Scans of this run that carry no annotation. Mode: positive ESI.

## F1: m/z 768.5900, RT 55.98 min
627.5416	999
184.0236	203
709.5290	133
628.1606	48
725.5377	35

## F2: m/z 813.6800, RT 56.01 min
184.0198	999
628.5401	439
795.7034	228
754.5707	103
753.6582	76
627.5230	39
651.6864	31
185.0419	22

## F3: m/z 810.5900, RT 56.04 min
751.5242	999
184.0077	884
630.6161	859
669.6181	573
648.6132	384
625.5093	240
421.2773	185
750.5443	182
627.6130	153
420.2807	126
792.6507	114
422.2920	104
632.6471	89
752.5300	65
618.6102	64
390.2661	64
793.5027	46
629.6450	46

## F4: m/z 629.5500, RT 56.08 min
341.2941	999
264.2314	665
342.2791	444
345.2562	289
343.2777	255
265.2271	243
611.6096	123
271.1981	107
289.2166	81
612.5764	71
267.2384	56
537.5907	44
555.5303	43
327.2351	39
601.7122	39
266.2509	38
203.1179	37
573.4878	34

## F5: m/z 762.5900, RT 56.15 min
184.0090	999
185.0037	178
577.5233	134
185.9997	65

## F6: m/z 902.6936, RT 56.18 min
183.9917	999
603.6233	110
592.6030	62
885.9075	54
719.6862	50
782.6774	48
843.6436	47
884.6371	34
766.5813	21

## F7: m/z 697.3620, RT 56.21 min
680.1334	999
323.2888	911
641.4577	273
339.9983	232
305.2743	145
573.5557	101
678.9793	91
599.5563	81
680.8607	39
638.3968	37
551.4688	21

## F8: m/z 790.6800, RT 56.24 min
184.0157	999
605.5450	323
185.0011	123
772.6860	55
649.5264	48

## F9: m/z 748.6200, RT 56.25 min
184.0109	999
607.5682	330
364.2325	292
385.2383	120
730.5328	57
184.9835	55
606.5776	22
390.2546	22

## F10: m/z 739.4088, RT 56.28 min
365.3356	999
722.3947	457
347.3322	279
339.9484	174
721.7579	109
603.6368	77
265.1911	58
378.2692	46
379.2812	41
303.2096	41
475.2666	36
683.4888	28
720.8398	28
598.6235	25
401.1457	24
419.2653	24
457.2834	22

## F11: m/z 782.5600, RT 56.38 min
723.4939	999
184.0105	443
420.2828	321
641.5842	232
599.5087	197
392.2622	178
602.6079	114
764.5948	84
363.2460	70
391.2836	67
620.5947	47
393.2519	40
627.5434	37
421.2979	32
390.2466	29
724.5279	28
394.2493	22
722.6897	21

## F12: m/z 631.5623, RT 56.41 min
391.3002	999
613.5741	667
315.2159	394
389.2741	360
341.2309	138
297.2203	115
333.2299	96
264.2121	77
217.1326	74
203.1033	61
614.5426	60
342.2947	57
347.2445	52
612.6141	51
539.5914	51
473.3365	47
265.2032	46
343.2933	34

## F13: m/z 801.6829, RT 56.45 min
184.0109	999
784.7175	165
184.9829	132
661.6373	76
759.5908	69
603.5529	38
783.7740	32
640.6721	23

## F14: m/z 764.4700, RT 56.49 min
183.9972	999
408.3983	766
390.3859	322
623.5099	312
747.4413	310
407.4028	265
184.9972	245
640.5964	199
321.9833	166
185.9883	122
746.7593	106
389.3628	102
378.2523	95
579.6111	79
323.0017	44
387.2029	41
605.5958	30
705.5938	28

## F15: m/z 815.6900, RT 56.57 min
184.0288	999
630.5834	155
797.7266	114
674.7322	75
185.0362	47
629.5833	21

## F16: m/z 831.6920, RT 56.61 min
184.0160	999
813.6990	350
669.6600	266
772.5345	51
773.5134	49
668.6603	44
184.8893	40
788.5746	38
705.5435	31

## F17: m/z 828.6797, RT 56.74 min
183.9779	999
629.5518	150
687.6137	105
810.6641	82
666.6425	74
769.5034	59
184.9203	45
643.5517	34
628.5958	22

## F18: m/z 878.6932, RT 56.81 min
184.0102	999
878.6959	243
737.7369	116
579.5978	91
761.6267	69
605.6061	68
577.5928	68
819.5751	56
592.5557	42
747.7059	40
695.6881	26
578.6180	23
861.8517	22

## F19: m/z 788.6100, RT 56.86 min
184.0147	999
603.5361	175
647.6250	154
184.9198	50

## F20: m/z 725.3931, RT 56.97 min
351.3164	999
364.2275	691
365.2192	539
708.3226	491
707.4534	363
666.4648	314
333.2915	225
362.2502	220
339.9431	207
361.2198	172
669.4852	165
627.5613	52
682.4777	49
601.5186	35
681.4803	27
584.5114	22

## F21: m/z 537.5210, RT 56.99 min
281.2032	999
519.9387	495
225.1675	423
537.5133	280
297.2166	268
263.2083	253
155.0532	217
141.0429	168
169.0984	166
127.0533	121
239.2340	116
183.1016	110
99.0758	102
504.0796	102
520.8816	79
113.0558	72
309.2404	66
282.0958	64

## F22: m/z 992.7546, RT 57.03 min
668.7369	999
830.6720	474
856.6666	359
975.8320	212
974.7663	133
650.6927	128
907.5107	87
663.6873	62
619.7075	49
713.1854	48
932.5945	47
389.3365	40
603.7513	36
934.6843	34
812.5846	34
783.6187	33
505.5046	33
309.2769	32

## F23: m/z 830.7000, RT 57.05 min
184.0081	999
812.6660	319
668.6491	263
185.0015	134
787.5963	128
689.6901	124
771.5098	111
645.5770	52
631.6416	50
788.5936	37
446.3956	35
647.4902	35
650.7340	32
772.5216	28
186.0136	25

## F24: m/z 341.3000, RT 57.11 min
285.2418	999
267.2354	586
97.0918	287
95.0708	250
81.1022	215
109.0620	209
266.2258	184
123.0697	181
111.0953	161
249.2048	156
83.1112	140
137.0781	134
248.1983	90
85.1037	86
151.0969	74
265.2603	67
125.0751	55
165.1042	42

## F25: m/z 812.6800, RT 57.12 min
632.6488	999
631.6832	804
650.6317	438
649.6686	375
630.6993	208
634.6598	105
633.6385	94
627.5856	87
648.6696	85
620.6696	50
184.0166	48
619.6710	47
264.2584	38
265.2507	30
753.5603	25
651.2761	22
794.6600	20
385.4493	20

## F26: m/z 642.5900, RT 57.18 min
607.5695	999
625.5703	907
341.2609	400
342.2978	356
340.2612	299
343.2897	276
339.2484	153
624.5431	141
587.4571	47
586.8467	34
292.3597	29
606.5492	24
355.2771	23
523.5381	23
267.2709	20

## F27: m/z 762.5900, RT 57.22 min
184.0101	999
577.4991	242
184.9984	199
621.6014	125
185.9981	70

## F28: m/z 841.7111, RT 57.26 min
184.0419	999
823.7548	311
656.6012	161
340.0910	51
717.6379	41

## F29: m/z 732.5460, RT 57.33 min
184.0307	999
420.3113	436
364.2239	162
392.2807	156
591.5597	136
714.5651	126
313.2235	59
369.2979	55
393.2727	45
341.2733	36
394.2516	24

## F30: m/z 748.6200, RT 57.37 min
183.9920	999
364.2285	361
607.5581	223
385.2379	159
730.5089	75
184.9883	55
390.2314	29
606.5786	26
185.9805	22
563.5052	21

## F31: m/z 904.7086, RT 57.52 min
184.0184	999
768.5405	165
605.6352	142
592.4701	116
904.7061	98
603.6420	89
887.8990	63
845.7320	59
782.6021	40
721.7805	26
631.4865	26
896.1482	23
817.6011	22
886.6088	21

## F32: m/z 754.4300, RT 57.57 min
380.3437	999
737.3717	506
379.3467	364
362.3472	344
339.9469	193
736.7206	132
392.3000	124
361.3676	111
613.5327	83
695.4480	73
340.9520	55
393.2768	51
363.3162	44
711.6054	34
394.3409	27
364.2648	27

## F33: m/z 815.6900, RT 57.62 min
183.9925	999
630.5737	233
797.6743	191
674.5866	63
184.9342	54
757.6149	34
629.6428	22
756.5826	22

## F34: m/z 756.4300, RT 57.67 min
380.3624	999
739.3951	649
697.5523	371
362.3466	326
379.3682	281
381.4225	266
382.4221	234
341.9841	155
364.3534	147
738.5320	127
184.0975	124
392.3112	103
615.5494	95
418.3393	79
393.2856	72
339.9635	70
363.3955	66
390.3522	55

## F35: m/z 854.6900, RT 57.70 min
184.0303	999
713.6979	283
795.6190	105
655.6782	101
794.6187	100
185.0133	72
836.6576	59
837.5569	33
796.5792	26
757.6574	24
669.6848	21
671.6177	20

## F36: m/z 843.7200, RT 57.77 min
184.0058	999
825.6920	363
185.0130	193
505.2115	187
758.4590	92
785.6221	77
658.5780	75
185.9793	68
459.3041	66
784.5773	53
824.9647	51
826.5693	50
506.2522	34
689.7240	31
783.5762	22
729.5272	21

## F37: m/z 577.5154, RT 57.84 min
577.5228	999
265.2018	348
239.1777	171
321.2419	105
247.1912	75
503.5056	69
237.1922	39
559.5127	31
149.1009	27
135.0404	26
521.5119	26
151.0390	22
123.0320	21
137.0701	21
165.1019	19
221.2188	18
313.2069	18
163.1012	18

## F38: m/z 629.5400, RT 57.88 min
341.2883	999
342.2935	410
264.2227	273
343.2945	252
345.2561	247
612.6036	149
271.2154	101
289.2372	65
611.6490	55
267.2665	52
282.3207	29
175.0775	28
327.2981	28
555.5783	27
189.1170	27
573.4981	26
270.2421	26
203.1149	26

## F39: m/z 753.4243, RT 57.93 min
379.3496	999
736.3891	418
361.3627	326
339.9917	183
735.5724	57

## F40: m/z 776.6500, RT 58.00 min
184.0181	999
392.2749	390
591.5675	224
385.2462	151
390.2585	99
758.5770	90
635.5833	79
577.5248	70
185.0226	50
387.3483	42
652.6475	23
733.6120	21
371.0819	20

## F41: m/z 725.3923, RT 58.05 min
364.2427	999
351.3163	947
365.2334	713
707.6669	502
666.5089	458
708.3998	432
362.2379	285
333.3151	245
361.2455	215
339.9523	194
627.5524	75
669.6063	61
601.5847	54
682.5947	48
706.6248	36
681.4592	35
600.5223	27
665.8908	22

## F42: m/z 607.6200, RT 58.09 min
589.6421	999
551.3193	214
266.2546	203
267.2498	156
284.2618	45
588.7576	39
285.2596	38
341.3443	33
590.6298	27
340.3282	26
495.3102	22

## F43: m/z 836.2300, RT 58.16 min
651.5644	999
357.0378	428
474.3736	285
356.0559	238
355.0547	234
184.0224	165
358.0393	162
776.6305	143
359.0397	132
695.6630	103
818.8633	100
656.6614	94
283.0004	94
475.3931	89
777.6060	86
281.0201	82
505.1099	67
282.0119	59

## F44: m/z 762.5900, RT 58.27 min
184.0070	999
184.9891	205
577.5129	124
185.9886	68
621.5930	37

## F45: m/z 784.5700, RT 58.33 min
184.0134	999
392.2630	371
725.5036	354
393.3236	155
724.5076	143
390.2541	136
446.3150	135
766.6154	134
643.6006	113
448.3312	97
420.3129	72
601.5184	68
599.5644	55
395.3925	50
185.1070	37
767.6628	28
600.4871	26
364.2932	25

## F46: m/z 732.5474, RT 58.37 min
184.0198	999
392.2701	366
591.5501	122
714.5630	94
341.2783	85
420.2849	62
393.2328	40
364.2333	40
184.7838	26

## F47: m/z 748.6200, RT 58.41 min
184.0189	999
364.2347	582
607.5493	273
385.2601	212
730.5403	111
184.9931	60
563.6371	45
390.2810	43
605.6576	33
606.5992	30
186.1054	20

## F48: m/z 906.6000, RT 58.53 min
184.0381	999
605.5947	634
824.7233	632
888.6111	601
847.6583	486
770.6483	378
646.6101	308
889.7394	279
606.5907	273
871.8177	233
775.7399	182
624.6066	180
848.4996	176
650.6242	163
185.0887	153
579.6438	151
838.9660	150
765.7924	126

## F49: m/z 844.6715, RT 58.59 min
184.0112	999
660.6152	178
185.0130	131
827.7097	86
786.5588	65
785.5475	45
844.6799	37
826.8638	35
507.3206	28
459.3139	24
585.6287	21

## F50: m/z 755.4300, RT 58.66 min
379.3817	999
381.4044	819
696.5650	769
738.4099	750
614.6387	544
737.5921	533
392.3136	524
380.3930	508
393.3518	503
363.4472	387
362.3345	275
339.9858	260
364.2946	251
657.6392	215
342.0687	182
712.6072	160
613.7064	137
695.5080	113

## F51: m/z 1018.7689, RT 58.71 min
933.6782	999
1000.7650	885
882.6550	396
676.7572	336
906.4277	277
759.9014	270
934.5476	242
313.2928	241
990.5022	231
1001.7327	226
746.5836	212
856.6775	204
982.3467	185
819.4816	177
680.9047	173
678.7285	168
984.8375	168
892.6686	166

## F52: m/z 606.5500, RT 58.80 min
588.6231	999
266.2450	552
265.2129	362
267.2006	148
551.3640	132
268.2287	107
532.5629	98
321.2601	80
284.2682	74
247.2944	70
340.4053	70
322.2418	65
589.5519	46
248.2672	44
341.3220	41
550.6214	40
597.9104	35
135.1252	31

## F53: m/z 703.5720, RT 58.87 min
183.9977	999
685.5653	192
364.2124	135
365.2289	108
497.3021	75
340.2488	32
339.2322	27
184.8727	20

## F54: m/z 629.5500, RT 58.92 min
341.2718	999
342.2678	444
343.2656	261
345.2363	236
271.1856	99
289.1800	63
264.2092	55
611.5757	52
267.2116	51
612.5240	43
555.6331	37
203.0962	32
327.2589	32
594.6277	30
270.2229	28
163.0999	28
269.1747	28
573.4208	25

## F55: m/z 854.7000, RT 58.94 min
713.6290	999
183.9970	474
854.7017	171
712.6657	111
795.5834	109
655.5570	90
711.6406	75
794.5395	64
796.6433	38
837.5593	33
184.9708	27
836.7451	23
714.5903	20

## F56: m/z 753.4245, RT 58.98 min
379.3482	999
361.3289	400
392.2640	393
736.4135	335
393.2826	334
735.7078	236
339.9767	174
362.2464	94
612.6429	74
364.2592	56
365.2582	49
709.6043	35
390.3048	34
710.5374	32
389.2454	24
734.4611	21

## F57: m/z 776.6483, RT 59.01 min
183.9869	999
392.2451	353
591.5334	229
635.5917	146
385.2192	125
390.2171	87
577.4950	71
758.5399	68
184.9594	39
387.2511	31
733.4794	29

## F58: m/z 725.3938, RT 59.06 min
364.2335	999
351.3209	913
365.2350	817
666.5004	726
707.6674	466
708.3940	464
362.2474	318
361.2413	234
333.3040	230
339.9786	192
627.5489	96
706.9062	65
601.5852	62
682.5211	60
669.4735	37
681.6100	32
584.6113	28
266.2361	25

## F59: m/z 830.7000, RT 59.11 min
668.6619	999
689.6392	262
183.9963	177
771.5107	59
812.7171	44
669.4421	36
688.6520	30
184.9824	25
645.6012	24
631.5903	21

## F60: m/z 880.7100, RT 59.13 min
183.9883	999
739.6370	420
621.5016	289
793.6260	116
821.6839	101
579.6029	76
282.9963	73
184.8930	69
863.6276	68
286.9298	58
863.0106	51
592.4576	51
607.5923	49
599.5961	37
862.2405	29
605.7394	29
749.7690	29
625.3626	29

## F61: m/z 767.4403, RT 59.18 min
393.3908	999
626.5333	460
375.3588	352
184.0275	272
750.4130	262
339.9796	136
707.6090	116
708.5286	91
749.7135	83
625.4849	53
711.6368	35
185.0762	24
526.3542	24
627.5961	24
723.5506	22
724.6074	20

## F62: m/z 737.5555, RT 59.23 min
737.5654	999
702.5995	894
613.6329	705
183.9928	678
263.2198	664
720.5200	625
719.5938	569
591.6516	508
681.5663	414
351.2795	395
663.5248	307
601.3483	287
639.5872	237
475.2241	217
185.0516	205
701.5731	143
614.5858	121
378.2994	116

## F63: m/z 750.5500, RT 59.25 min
364.2274	999
390.2352	774
387.2373	443
732.5425	352
392.2775	286
361.2339	170
183.9936	132
609.5160	130
365.2162	73
359.2146	67
626.5995	52
707.5144	46
185.0269	40
386.2375	30
366.2953	29
266.3218	24
186.0526	20

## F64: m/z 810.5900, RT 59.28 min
630.6316	999
648.6612	438
751.5392	289
183.9982	278
625.5199	132
632.6491	116
448.3057	60
618.5815	56
669.6536	50
264.2025	47
792.5869	46
537.4716	44
627.5251	43
750.6022	39
629.7336	36
752.5349	33
551.5259	32
511.2315	29

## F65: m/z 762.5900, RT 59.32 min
184.0121	999
577.5157	219
185.0077	201
185.9989	78
621.5916	25
378.2307	23

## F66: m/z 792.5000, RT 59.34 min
651.5643	999
436.4521	699
607.5812	695
184.0242	469
418.4337	331
435.4354	237
775.5206	161
321.9720	133
606.5756	123
605.5851	103
774.7944	90
417.4462	88
733.5547	76
521.4608	67
184.9716	54
650.6630	35
748.5232	31
732.5858	30

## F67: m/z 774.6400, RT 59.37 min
184.0114	999
633.5958	242
390.2634	112
731.5061	91
184.8875	39
385.2527	34
589.6122	30
756.5883	29

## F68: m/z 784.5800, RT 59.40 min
184.0241	999
725.5300	399
392.2928	153
724.5542	107
390.2570	86
643.6185	78
766.6101	75
446.4157	73
393.3105	67
599.5046	51
184.9853	51
601.5390	49
600.4906	31
395.3530	30
448.3746	29
767.6909	25
749.6478	23
726.6330	20

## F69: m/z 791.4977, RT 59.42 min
606.5749	999
435.4409	646
417.4415	317
774.3598	157
184.0056	156
321.9402	107
605.6085	105
650.5537	72
185.0143	35

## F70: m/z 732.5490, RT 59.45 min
183.9485	999
392.2474	129
591.5209	108
714.5281	49
420.3671	39
341.2412	34
393.2309	31
364.2661	23
394.2657	20

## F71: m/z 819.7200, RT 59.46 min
184.0245	999
185.0049	262
801.7100	134
634.6198	101
186.0137	83
760.5665	39
463.2272	32
678.5952	29
800.7455	26

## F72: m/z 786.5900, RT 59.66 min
183.9824	999
392.2318	793
395.3135	275
768.6165	211
474.3501	211
420.2595	190
364.2083	159
448.3353	152
423.3430	78
645.6014	49
367.2917	40
392.8899	38
601.5667	35
339.2295	31
313.2324	29
446.2917	24
294.3278	21
522.4149	20

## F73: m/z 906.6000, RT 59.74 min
183.9875	999
847.7451	419
770.6492	311
646.5298	264
765.8059	207
888.5503	182
648.5045	162
578.4354	150
723.6788	147
605.5967	144
633.6934	138
607.6052	135
889.5556	113
647.5520	104
592.5088	103
819.6077	96
728.8566	83
705.1492	82

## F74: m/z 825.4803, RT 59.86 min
808.4183	999
451.4564	803
550.5145	271
765.5823	209
766.5914	149
552.4717	123
549.5091	122
184.0240	115
644.6624	115
551.4900	105
684.6001	102
645.6646	76
554.4645	52
580.5583	51
662.7341	47
663.6709	37
640.5491	34
553.4786	33

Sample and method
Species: Homo sapiens
MS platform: LTQ Orbitrap Velos
Preparation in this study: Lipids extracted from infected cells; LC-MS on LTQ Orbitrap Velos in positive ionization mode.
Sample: treatment: icSARS-CoV delta ORF6 mutant infection; material: cells; method: lipidomics, positive ionization, LTQ Orbitrap Velos; strain: 2B4; time: 0 h post-infection; dose: MOI 5
Data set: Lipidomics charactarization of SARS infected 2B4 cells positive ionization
